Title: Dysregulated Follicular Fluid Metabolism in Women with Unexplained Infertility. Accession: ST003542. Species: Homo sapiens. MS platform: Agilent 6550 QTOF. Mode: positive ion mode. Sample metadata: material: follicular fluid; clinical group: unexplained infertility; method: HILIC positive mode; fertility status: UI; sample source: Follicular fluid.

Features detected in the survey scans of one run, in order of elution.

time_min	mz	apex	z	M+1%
7.18	262.1258	6.3e3	-	-
7.18	191.1111	3.2e3	-	-
7.24	341.2197	2.9e3	-	-
7.24	532.4011	2.7e3	-	-
7.37	369.1836	6.3e3	-	-
7.37	449.2475	2.4e3	-	-
7.37	388.2489	2.3e3	-	-
7.37	377.1838	2.3e3	-	-
7.50	113.0696	4.3e3	-	-
7.50	168.0748	3.8e3	-	-
7.50	470.1318	2.6e3	-	-
7.50	333.1773	2.5e3	-	-
7.57	176.1008	4.0e3	-	-
7.57	188.0907	2.9e3	-	-
7.57	468.1330	2.7e3	-	-
7.57	532.4318	2.5e3	-	-
7.63	202.2248	4.6e3	-	-
7.63	567.2768	2.3e3	-	-
7.63	231.0805	2.0e3	-	-
7.70	201.1000	5.8e3	-	-
7.70	264.1019	3.3e3	-	-
7.70	520.3259	2.5e3	-	-
7.76	341.1365	2.7e3	-	-
7.76	608.3813	2.3e3	-	-
7.76	379.1023	2.2e3	-	-
7.82	515.4077	3.4e3	-	-
7.82	486.2872	2.1e3	-	-
7.89	674.1733	4.5e3	-	-
7.96	516.4173	3.2e3	-	-
7.96	436.2246	2.4e3	-	-
7.96	260.0975	2.2e3	-	-
8.02	339.3419	3.3e3	-	-
8.02	419.3111	3.2e3	-	-
8.02	261.1244	2.3e3	-	-
8.02	319.0439	1.9e3	-	-
8.09	114.0901	3.9e3	-	-
8.09	495.1455	3.7e3	-	-
8.09	361.1553	2.3e3	-	-
8.09	470.0918	2.3e3	-	-
8.09	458.1169	2.2e3	-	-
8.16	554.3182	2.1e3	-	-
8.22	240.0917	3.2e3	-	-
8.22	205.0836	3.0e3	-	-
8.29	265.0008	2.9e3	-	-
8.29	343.2926	2.3e3	-	-
8.29	493.2462	2.3e3	-	-
8.29	477.2825	2.3e3	-	-
8.35	264.1024	4.0e3	-	-
8.35	568.3484	2.2e3	-	-
8.42	156.0755	6.0e3	-	-
8.42	367.1368	2.4e3	-	-
8.47	355.2806	2.8e3	-	-
8.47	375.2577	2.6e3	-	-
8.54	110.0695	4.5e3	-	-
8.54	327.2493	2.4e3	-	-
8.54	144.9805	2.3e3	-	-
8.54	328.1696	1.9e3	-	-
8.54	259.0892	1.8e3	-	-
8.54	319.1645	1.8e3	-	-
8.62	293.1849	2.0e3	-	-
8.67	333.0218	2.5e3	-	-
8.67	194.0838	2.2e3	-	-
8.67	269.1585	1.9e3	-	-
8.81	347.1218	3.6e3	-	-
8.86	339.1628	3.5e3	-	-
8.86	272.2557	3.1e3	-	-
8.86	341.1376	1.9e3	-	-
8.86	407.1549	1.9e3	-	-
8.93	492.2812	2.3e3	-	-
9.01	339.1945	4.1e3	-	-
9.01	480.2777	2.7e3	-	-
9.01	223.9745	2.7e3	-	-
9.01	348.1917	2.7e3	-	-
9.01	341.1890	2.2e3	-	-
9.01	100.1107	2.2e3	-	-
9.01	486.2853	2.1e3	-	-
9.01	444.2437	1.8e3	-	-
9.06	376.1490	2.0e3	-	-
9.06	521.3042	1.8e3	-	-
9.13	251.0785	4.3e3	-	-
9.13	245.0931	1.9e3	-	-
9.13	419.0833	1.9e3	-	-
9.20	333.1786	2.7e3	-	-
9.25	275.2749	3.3e3	-	-
9.25	433.2380	3.0e3	-	-
9.25	449.2399	2.4e3	-	-
9.32	391.2803	4.8e3	-	-
9.32	465.2783	2.2e3	-	-
9.32	491.2851	2.1e3	-	-
9.40	377.0007	3.3e3	-	-
9.40	399.2092	2.0e3	-	-
9.45	526.3021	1.9e3	-	-
9.51	483.2598	2.5e3	-	-
9.51	413.2502	2.2e3	-	-
9.51	564.3106	2.1e3	-	-
9.51	486.2868	2.0e3	-	-
9.59	549.2944	2.7e3	-	-
9.59	353.2231	2.2e3	-	-
9.59	477.2807	2.1e3	-	-
9.64	395.1957	3.1e3	-	-
9.64	269.1577	1.9e3	-	-
9.71	267.1119	3.3e3	-	-
9.71	349.1569	3.1e3	-	-
9.71	386.0436	2.8e3	-	-
9.71	333.1739	2.3e3	-	-
9.71	132.1007	2.3e3	-	-
9.71	481.2731	1.9e3	-	-
9.83	347.1389	4.2e3	-	-
9.83	480.2781	2.7e3	-	-
9.83	396.1796	1.9e3	-	-
9.97	442.2514	1.9e3	-	-
9.97	137.0652	1.9e3	-	-
9.97	568.3443	1.8e3	-	-
10.03	333.1782	2.6e3	-	-
10.03	521.3056	2.2e3	-	-
10.03	406.2419	2.1e3	-	-
10.03	206.1367	2.0e3	-	-
10.09	248.1080	1.9e3	-	-
10.09	448.2200	1.7e3	-	-
10.16	162.1105	2.4e3	-	-
10.16	300.1992	2.0e3	-	-
10.16	681.3599	1.8e3	-	-
10.21	264.0993	3.5e3	-	-
10.21	447.2232	2.8e3	-	-
10.21	533.3050	2.0e3	-	-
10.21	269.1145	1.8e3	-	-
10.28	349.0797	2.5e3	-	-
10.28	413.2449	2.0e3	-	-
10.28	389.1827	1.9e3	-	-
10.35	293.1847	2.2e3	-	-
10.35	141.1002	2.1e3	-	-
10.40	132.9710	2.7e3	-	-
10.40	378.2022	1.9e3	-	-
10.40	240.1792	1.8e3	-	-
10.47	509.2737	2.7e3	-	-
10.47	241.1628	2.1e3	-	-
10.47	549.2660	2.1e3	-	-
10.47	188.1372	1.8e3	-	-
10.47	679.3736	1.7e3	-	-
10.54	474.2419	2.2e3	-	-
10.54	128.0699	2.1e3	-	-
10.54	526.3023	2.0e3	-	-
10.59	324.1583	4.3e3	-	-
10.59	479.2317	1.8e3	-	-
10.66	509.3011	4.3e3	1	43
10.66	264.0846	2.3e3	-	-
10.66	491.2936	2.3e3	-	-
10.66	567.3134	2.1e3	-	-
10.66	378.2123	1.9e3	-	-
10.73	348.9997	5.1e3	-	-
10.78	395.1958	3.5e3	-	-
10.78	127.0710	2.6e3	-	-
10.85	434.1490	1.8e3	-	-
10.91	267.1340	3.2e3	-	-
10.91	468.9567	2.9e3	-	-
10.91	267.1122	2.7e3	-	-
10.96	651.3760	1.7e3	-	-
11.03	123.0539	4.0e3	-	-
11.10	440.2186	3.6e3	-	-
11.10	316.2002	1.9e3	-	-
11.21	251.0789	4.3e3	-	-
11.21	114.0544	3.4e3	-	-
11.21	370.9825	3.3e3	-	-
11.21	426.2686	2.0e3	-	-
11.28	308.0877	3.2e3	-	-
11.28	419.0829	2.5e3	-	-
11.28	379.2331	2.4e3	-	-
11.28	194.9717	2.3e3	-	-
11.28	465.2781	2.3e3	-	-
11.28	418.0760	1.8e3	-	-
11.40	304.0796	3.7e3	-	-
11.40	316.2048	2.2e3	-	-
11.40	100.1107	1.8e3	-	-
11.40	413.2357	1.6e3	-	-
11.47	474.2407	2.2e3	-	-
11.47	261.0883	1.7e3	-	-
11.52	493.2469	2.2e3	-	-
11.58	114.0901	3.9e3	-	-
11.58	179.0705	2.0e3	-	-
11.58	293.1833	1.9e3	-	-
11.58	415.1612	1.9e3	-	-
11.65	351.2020	3.2e3	-	-
11.65	240.1792	2.0e3	-	-
11.65	278.1055	2.0e3	-	-
11.65	319.1659	1.9e3	-	-
11.65	554.2981	1.9e3	-	-
11.70	264.1044	3.0e3	-	-
11.70	176.0990	2.4e3	-	-
11.70	536.2822	1.8e3	-	-
11.76	396.2272	3.9e3	-	-
11.76	267.1340	3.1e3	-	-
11.76	264.0849	2.3e3	-	-
11.76	241.1631	2.0e3	-	-
11.83	144.0831	3.5e3	-	-
11.83	318.1001	2.3e3	-	-
11.88	549.2905	2.8e3	-	-
11.88	406.2424	2.3e3	-	-
11.88	389.1467	1.8e3	-	-
12.02	395.1961	3.1e3	-	-
12.02	252.0337	2.2e3	-	-
